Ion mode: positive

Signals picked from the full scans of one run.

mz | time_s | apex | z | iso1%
771.207 | 325 | 3.0e1 | - | -
110.023 | 325 | 1.5e1 | - | -
141.962 | 326 | 5.2e1 | - | -
684.193 | 326 | 1.7e1 | - | -
128.954 | 327 | 5.2e1 | - | -
186.964 | 327 | 4.3e1 | - | -
641.197 | 327 | 2.7e1 | - | -
169.979 | 328 | 1.5e1 | - | -
102.093 | 328 | 1.2e1 | - | -
112.958 | 328 | 8.1e0 | - | -
139.992 | 329 | 1.1e1 | - | -
184.979 | 330 | 7.1e0 | - | -
655.168 | 330 | 2.3e1 | - | -
671.200 | 331 | 3.9e1 | - | -
158.003 | 331 | 1.7e1 | - | -
771.221 | 331 | 4.4e1 | 1 | 46
714.209 | 331 | 3.8e1 | - | -
186.959 | 331 | 3.4e1 | - | -
159.967 | 331 | 1.1e1 | - | -
711.190 | 332 | 1.8e1 | - | -
742.125 | 332 | 1.1e1 | - | -
143.957 | 332 | 1.1e1 | - | -
463.217 | 332 | 1.1e1 | - | -
285.175 | 332 | 2.7e1 | - | -
716.193 | 333 | 1.3e1 | - | -
625.178 | 333 | 1.3e1 | - | -
677.207 | 333 | 7.1e0 | - | -
712.166 | 333 | 8.1e0 | - | -
613.307 | 334 | 2.9e1 | - | -
271.201 | 334 | 2.3e1 | - | -
171.997 | 334 | 9.1e0 | - | -
115.966 | 334 | 1.9e1 | - | -
145.935 | 334 | 1.4e1 | - | -
128.952 | 335 | 5.3e1 | - | -
666.222 | 335 | 3.6e1 | 1 | 56
100.510 | 336 | 1.2e1 | - | -
831.221 | 338 | 1.3e1 | - | -
111.523 | 338 | 7.1e0 | - | -
209.085 | 339 | 1.5e1 | - | -
154.994 | 339 | 2.7e1 | - | -
186.962 | 340 | 4.4e1 | - | -
110.018 | 340 | 1.9e1 | - | -
114.975 | 340 | 9.7e0 | - | -
139.992 | 341 | 1.3e1 | - | -
791.243 | 342 | 9.1e0 | - | -
580.144 | 342 | 2.3e1 | - | -
115.967 | 342 | 1.4e1 | - | -
773.265 | 343 | 3.2e1 | - | -
859.176 | 343 | 1.0e1 | - | -
143.964 | 343 | 9.1e0 | - | -
171.996 | 344 | 1.1e1 | - | -
330.077 | 346 | 2.1e1 | - | -
330.070 | 346 | 1.9e1 | - | -
331.086 | 347 | 3.4e1 | - | -
155.008 | 348 | 1.5e1 | - | -
655.166 | 348 | 1.1e1 | - | -
115.963 | 348 | 1.9e1 | - | -
112.019 | 348 | 1.8e1 | - | -
186.961 | 349 | 4.6e1 | - | -
1310.426 | 349 | 3.7e1 | - | -
227.026 | 352 | 3.5e1 | - | -
154.993 | 352 | 2.2e1 | - | -
1806.274 | 352 | 9.1e0 | - | -
1509.638 | 352 | 7.1e0 | - | -
817.224 | 352 | 7.1e0 | - | -
121.032 | 353 | 3.6e1 | - | -
171.149 | 353 | 1.5e1 | - | -
1546.381 | 354 | 1.4e1 | - | -
775.217 | 354 | 2.6e1 | - | -
100.511 | 355 | 1.5e1 | - | -
130.966 | 355 | 4.6e1 | - | -
1310.190 | 355 | 2.9e1 | - | -
102.093 | 355 | 9.1e0 | - | -
689.207 | 356 | 3.3e1 | - | -
1292.330 | 356 | 1.3e1 | - | -
687.205 | 357 | 3.4e1 | - | -
169.984 | 358 | 1.5e1 | - | -
1480.428 | 358 | 1.0e1 | - | -
111.518 | 358 | 8.1e0 | - | -
211.138 | 359 | 3.4e1 | - | -
159.963 | 359 | 1.5e1 | - | -
493.139 | 361 | 2.0e1 | - | -
631.174 | 362 | 4.1e1 | - | -
159.973 | 362 | 9.5e0 | - | -
241.890 | 362 | 9.0e0 | - | -
755.184 | 363 | 9.2e0 | - | -
201.014 | 363 | 8.0e0 | - | -
114.975 | 364 | 1.3e1 | - | -
100.011 | 364 | 7.1e0 | - | -
353.087 | 364 | 3.1e1 | - | -
154.996 | 365 | 1.7e1 | - | -
110.016 | 365 | 1.7e1 | - | -
354.098 | 365 | 7.1e0 | - | -
110.020 | 366 | 2.5e1 | - | -
145.936 | 366 | 1.2e1 | - | -
1048.295 | 366 | 2.3e1 | - | -
629.137 | 367 | 3.4e1 | - | -
158.007 | 367 | 1.4e1 | - | -
159.967 | 367 | 1.6e1 | - | -
156.969 | 369 | 1.4e1 | - | -
211.136 | 369 | 1.9e1 | - | -
169.974 | 369 | 1.5e1 | - | -
165.980 | 369 | 1.1e1 | - | -
145.935 | 370 | 1.1e1 | - | -
111.985 | 371 | 2.5e1 | - | -
111.521 | 371 | 7.1e0 | - | -
115.967 | 372 | 1.8e1 | - | -
182.980 | 372 | 1.5e1 | - | -
141.960 | 373 | 4.9e1 | - | -
227.025 | 374 | 3.5e1 | - | -
158.006 | 374 | 1.6e1 | - | -
115.078 | 374 | 2.4e1 | - | -
186.961 | 376 | 5.2e1 | - | -
139.988 | 376 | 1.9e1 | - | -
689.207 | 377 | 4.7e1 | - | -
110.022 | 377 | 1.6e1 | - | -
110.018 | 377 | 2.1e1 | - | -
479.143 | 377 | 1.4e1 | - | -
179.144 | 378 | 4.8e1 | - | -
117.960 | 378 | 1.3e1 | - | -
431.144 | 378 | 4.6e1 | - | -
197.157 | 378 | 2.3e1 | - | -
269.080 | 378 | 1.2e1 | - | -
161.133 | 379 | 2.0e1 | - | -
171.992 | 379 | 1.4e1 | - | -
400.122 | 379 | 9.1e0 | - | -
112.963 | 379 | 1.1e1 | - | -
475.124 | 380 | 2.0e1 | - | -
458.124 | 380 | 8.5e0 | - | -
149.951 | 380 | 7.1e0 | - | -
594.173 | 381 | 1.1e1 | - | -
457.118 | 381 | 2.7e1 | - | -
111.523 | 381 | 1.0e1 | - | -
201.009 | 382 | 1.1e1 | - | -
184.988 | 382 | 9.1e0 | - | -
115.970 | 383 | 1.6e1 | - | -
111.986 | 383 | 1.8e1 | - | -
143.961 | 383 | 9.1e0 | - | -
110.018 | 384 | 2.0e1 | - | -
195.143 | 385 | 2.3e1 | - | -
149.133 | 385 | 1.8e1 | - | -
117.962 | 387 | 1.3e1 | - | -
184.976 | 387 | 1.0e1 | - | -
729.216 | 387 | 4.3e1 | - | -
139.988 | 387 | 1.9e1 | - | -
145.934 | 387 | 1.2e1 | - | -
149.965 | 387 | 7.1e0 | - | -
154.995 | 388 | 3.0e1 | - | -
405.121 | 388 | 2.1e1 | - | -
166.085 | 388 | 1.2e1 | - | -
156.976 | 388 | 8.1e0 | - | -
186.962 | 389 | 5.2e1 | - | -
166.093 | 389 | 1.6e1 | - | -
171.998 | 390 | 1.6e1 | - | -
420.112 | 390 | 1.5e1 | - | -
111.520 | 390 | 1.0e1 | - | -
143.962 | 390 | 1.5e1 | - | -
895.259 | 391 | 9.1e0 | - | -
141.965 | 392 | 5.2e1 | - | -
100.508 | 392 | 1.8e1 | - | -
977.303 | 392 | 6.6e0 | - | -
102.024 | 392 | 1.0e1 | - | -
699.193 | 393 | 8.1e0 | - | -
112.520 | 393 | 6.8e0 | - | -
509.141 | 393 | 9.1e0 | - | -
154.994 | 395 | 2.0e1 | - | -
184.982 | 396 | 1.4e1 | - | -
102.090 | 397 | 9.1e0 | - | -
114.977 | 398 | 1.0e1 | - | -
111.984 | 398 | 2.8e1 | - | -
169.987 | 398 | 1.7e1 | - | -
157.998 | 398 | 1.2e1 | - | -
130.005 | 399 | 6.8e0 | - | -
115.968 | 400 | 1.8e1 | - | -
114.973 | 400 | 1.7e1 | - | -
171.995 | 400 | 1.6e1 | - | -
155.977 | 400 | 7.1e0 | - | -
156.971 | 401 | 1.2e1 | - | -
130.010 | 401 | 8.1e0 | - | -
100.513 | 402 | 1.7e1 | - | -
129.957 | 403 | 7.1e0 | - | -
154.995 | 404 | 3.0e1 | - | -
171.995 | 405 | 1.6e1 | - | -
159.964 | 405 | 1.3e1 | - | -
110.020 | 406 | 2.6e1 | - | -
112.960 | 406 | 1.3e1 | - | -
139.988 | 407 | 1.7e1 | - | -
154.993 | 407 | 2.3e1 | - | -
199.992 | 408 | 8.5e0 | - | -
111.982 | 410 | 2.0e1 | - | -
130.014 | 410 | 8.2e0 | - | -
112.518 | 410 | 7.4e0 | - | -
100.511 | 412 | 1.6e1 | - | -
155.000 | 413 | 1.9e1 | - | -
184.984 | 414 | 1.5e1 | - | -
208.948 | 414 | 9.1e0 | - | -
747.391 | 414 | 8.1e0 | - | -
112.017 | 415 | 4.3e1 | - | -
176.968 | 415 | 7.1e0 | - | -
111.987 | 415 | 1.9e1 | - | -
